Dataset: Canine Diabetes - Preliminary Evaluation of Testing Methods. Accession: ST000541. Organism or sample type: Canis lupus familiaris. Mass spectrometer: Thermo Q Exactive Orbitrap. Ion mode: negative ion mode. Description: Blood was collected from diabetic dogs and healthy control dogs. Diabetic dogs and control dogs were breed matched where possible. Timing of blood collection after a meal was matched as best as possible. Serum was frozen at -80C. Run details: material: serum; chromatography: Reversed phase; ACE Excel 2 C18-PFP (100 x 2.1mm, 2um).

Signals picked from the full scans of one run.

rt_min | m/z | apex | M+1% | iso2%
0.91 | 306.9254 | 5.6e5 | - | -
0.91 | 194.9274 | 1.2e5 | - | -
0.92 | 224.0806 | 1.6e5 | - | -
0.92 | 290.0878 | 1.6e5 | 24 | -
0.92 | 180.9733 | 1.4e5 | - | -
0.92 | 380.0831 | 1.3e5 | 11 | -
0.92 | 246.0625 | 1.2e5 | - | -
0.92 | 89.0750 | 1.2e5 | - | -
0.92 | 223.0238 | 6.7e5 | 4 | 37
0.92 | 145.0982 | 2.0e5 | - | -
0.92 | 278.0994 | 1.9e5 | - | -
0.92 | 148.0287 | 1.7e5 | - | -
0.92 | 256.0915 | 1.5e5 | - | -
0.92 | 155.0020 | 1.1e5 | - | -
0.92 | 152.9785 | 1.1e5 | - | -
0.92 | 285.0139 | 9.2e4 | - | -
0.92 | 291.0578 | 2.0e5 | - | -
0.92 | 92.0067 | 1.6e5 | - | -
0.93 | 112.0515 | 5.9e5 | 5 | -
0.93 | 138.0560 | 4.3e5 | 8 | -
0.93 | 291.1673 | 2.5e5 | 12 | -
0.93 | 318.1416 | 2.4e5 | 14 | -
0.93 | 126.0309 | 2.2e5 | - | -
0.93 | 349.2092 | 1.3e5 | 20 | -
0.93 | 114.0309 | 1.2e5 | - | -
0.93 | 264.0617 | 1.0e5 | - | -
0.93 | 438.1483 | 9.1e4 | - | -
0.93 | 264.1086 | 5.3e5 | 11 | -
0.93 | 348.0595 | 2.9e5 | - | -
0.93 | 343.1505 | 1.6e5 | - | -
0.93 | 307.0894 | 1.5e5 | - | -
0.93 | 394.1577 | 8.9e4 | - | -
0.94 | 357.1796 | 1.9e5 | 17 | 33
0.94 | 368.0833 | 2.2e5 | - | -
0.94 | 518.2847 | 1.8e5 | 24 | 37
0.94 | 121.0391 | 1.1e5 | - | -
0.94 | 528.3135 | 3.3e5 | 27 | -
0.94 | 367.2082 | 3.2e5 | 22 | -
0.94 | 662.2991 | 2.7e5 | 30 | -
0.94 | 368.1189 | 1.1e5 | - | -
0.94 | 83.0133 | 9.0e4 | - | -
0.95 | 258.0645 | 7.0e5 | - | -
0.95 | 208.9857 | 5.3e5 | 7 | 32
0.95 | 572.3030 | 2.4e5 | 27 | -
0.95 | 175.0246 | 1.9e5 | - | -
0.95 | 752.2931 | 1.1e5 | - | -
0.95 | 293.0514 | 5.6e5 | 12 | -
0.95 | 142.9986 | 4.8e5 | 9 | -
0.95 | 129.0194 | 3.6e5 | 7 | -
0.95 | 99.0085 | 3.2e5 | - | -
0.95 | 263.0042 | 3.1e5 | 11 | -
0.95 | 274.0907 | 2.3e5 | 14 | -
0.95 | 509.1660 | 9.7e4 | 32 | -
0.95 | 237.0250 | 9.6e4 | - | -
0.95 | 327.1229 | 2.5e5 | 16 | -
0.95 | 219.0144 | 2.1e5 | - | -
0.95 | 111.0087 | 1.5e5 | - | -
0.96 | 280.1399 | 4.8e5 | 14 | -
0.96 | 362.0703 | 2.1e5 | - | -
0.96 | 187.0224 | 2.0e5 | - | -
0.96 | 347.1091 | 1.4e5 | - | -
0.96 | 342.0931 | 1.1e5 | - | -
0.96 | 334.1982 | 5.3e5 | 12 | -
0.96 | 311.0620 | 4.6e5 | 12 | -
0.96 | 247.0628 | 2.2e5 | - | -
0.96 | 151.0070 | 1.8e5 | - | -
0.96 | 417.1180 | 1.6e5 | 19 | -
0.96 | 245.0413 | 1.2e5 | - | -
0.97 | 194.0491 | 4.1e5 | 13 | -
0.97 | 231.0121 | 1.5e5 | - | -
0.97 | 217.0463 | 1.2e5 | - | -
0.97 | 277.9951 | 1.2e5 | - | -
0.97 | 161.0091 | 1.1e5 | - | -
0.97 | 79.9566 | 1.1e5 | - | -
0.97 | 211.0664 | 1.0e5 | - | -
0.97 | 241.0805 | 4.4e5 | 10 | -
0.97 | 285.0703 | 1.7e5 | - | -
0.97 | 155.8743 | 1.4e5 | - | -
0.97 | 157.8717 | 1.2e5 | - | -
0.98 | 188.0022 | 1.7e5 | - | -
0.98 | 231.0516 | 1.4e5 | - | -
0.98 | 263.0882 | 1.2e5 | - | -
0.98 | 102.0194 | 3.1e5 | - | -
0.98 | 250.0026 | 2.0e5 | 14 | -
0.98 | 180.8785 | 1.7e5 | - | -
0.98 | 145.0618 | 1.5e5 | - | -
0.98 | 98.9488 | 3.7e5 | - | -
0.98 | 307.0531 | 3.4e5 | - | -
0.98 | 278.0629 | 2.0e5 | 11 | -
0.98 | 89.0096 | 1.7e5 | - | -
0.98 | 100.9458 | 1.5e5 | - | -
0.98 | 235.0094 | 1.0e5 | - | -
0.99 | 219.0807 | 4.7e5 | 10 | -
0.99 | 241.8234 | 2.6e5 | - | -
0.99 | 280.1036 | 2.0e5 | - | -
0.99 | 276.0404 | 1.2e5 | - | -
0.99 | 253.0343 | 1.0e5 | - | -
0.99 | 178.8799 | 3.4e5 | - | -
0.99 | 155.0020 | 2.4e5 | - | -
0.99 | 188.0675 | 1.8e5 | - | -
